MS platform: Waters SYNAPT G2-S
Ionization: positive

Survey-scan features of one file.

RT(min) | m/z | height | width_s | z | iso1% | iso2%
0.93 | 144.101 | 4.6e2 | 18 | - | - | -
0.93 | 538.162 | 4.2e2 | 21 | - | - | -
0.93 | 326.963 | 2.9e2 | 5 | - | - | -
0.95 | 217.103 | 5.2e2 | 6 | - | - | -
0.95 | 277.099 | 3.5e2 | 8 | - | - | -
0.96 | 261.128 | 4.9e2 | 6 | - | - | -
0.96 | 763.209 | 4.3e2 | 39 | - | - | -
0.96 | 614.179 | 3.1e2 | 10 | - | - | -
0.96 | 221.082 | 2.2e2 | 24 | - | - | -
0.96 | 332.364 | 1.9e2 | 6 | - | - | -
0.98 | 349.178 | 5.9e2 | 4 | - | - | -
0.98 | 327.197 | 5.1e2 | 4 | - | - | -
0.98 | 453.202 | 3.1e2 | 21 | - | - | -
0.98 | 280.093 | 2.8e2 | 41 | - | - | -
0.98 | 133.085 | 2.2e2 | 6 | - | - | -
1.00 | 453.207 | 5.0e2 | 7 | - | - | -
1.00 | 709.124 | 2.3e2 | 11 | - | - | -
1.01 | 332.350 | 3.6e2 | 11 | - | - | -
1.01 | 689.182 | 2.4e2 | 23 | - | - | -
1.01 | 503.327 | 2.1e2 | 51 | - | - | -
1.01 | 280.097 | 2.0e2 | 10 | - | - | -
1.01 | 226.103 | 1.9e2 | 7 | - | - | -
1.03 | 253.046 | 2.1e2 | 8 | - | - | -
1.05 | 240.865 | 3.1e2 | 8 | - | - | -
1.05 | 709.117 | 2.6e2 | 9 | - | - | -
1.07 | 539.157 | 2.3e2 | 40 | - | - | -
1.07 | 417.028 | 2.2e2 | 20 | - | - | -
1.08 | 136.060 | 3.1e2 | 8 | - | - | -
1.08 | 182.080 | 3.0e2 | 5 | - | - | -
1.08 | 230.140 | 2.6e2 | 14 | - | - | -
1.08 | 636.377 | 1.9e2 | 10 | - | - | -
1.11 | 725.219 | 3.2e2 | 7 | - | - | -
1.11 | 577.361 | 2.7e2 | 5 | - | - | -
1.11 | 165.112 | 2.6e2 | 22 | - | - | -
1.11 | 787.224 | 2.5e2 | 12 | - | - | -
1.11 | 348.325 | 2.2e2 | 13 | - | - | -
1.11 | 237.230 | 2.2e2 | 7 | - | - | -
1.11 | 633.103 | 2.2e2 | 11 | - | - | -
1.11 | 519.132 | 2.1e2 | 34 | - | - | -
1.11 | 459.302 | 2.0e2 | 8 | - | - | -
